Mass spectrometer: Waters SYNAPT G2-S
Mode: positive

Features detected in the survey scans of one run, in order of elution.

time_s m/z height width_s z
47 222.149 1.4e3 7 -
47 277.105 1.4e3 10 -
47 155.083 1.4e3 9 -
47 193.097 1.4e3 8 -
47 212.128 1.3e3 12 -
47 275.139 1.3e3 6 -
47 147.080 1.3e3 8 -
47 194.118 1.3e3 11 -
47 258.169 1.3e3 11 -
47 173.096 1.3e3 11 -
47 138.091 1.2e3 6 -
47 201.164 1.2e3 8 -
47 186.057 1.2e3 7 -
47 117.070 1.2e3 9 -
47 138.055 1.2e3 9 -
47 332.189 1.1e3 9 -
47 226.108 1.1e3 8 -
47 282.135 1.1e3 6 -
47 236.165 1.1e3 5 -
47 143.085 1.1e3 9 -
47 135.091 1.1e3 11 -
47 167.118 1.1e3 11 -
47 232.097 1.1e3 9 -
47 294.135 9.9e2 7 -
48 254.175 1.9e3 5 -
48 206.118 1.9e3 7 -
48 263.164 1.8e3 8 -
48 358.258 1.8e3 5 -
48 231.113 1.6e3 7 -
48 193.086 1.6e3 8 -
48 198.113 1.5e3 8 -
48 294.169 1.5e3 4 -
48 251.150 1.4e3 9 -
48 171.115 1.2e3 9 -
48 236.129 1.2e3 11 -
48 167.071 1.0e3 19 -
48 306.133 9.6e2 6 -
48 147.044 9.0e2 6 -
48 220.133 7.5e2 13 -
49 250.144 2.1e3 8 -
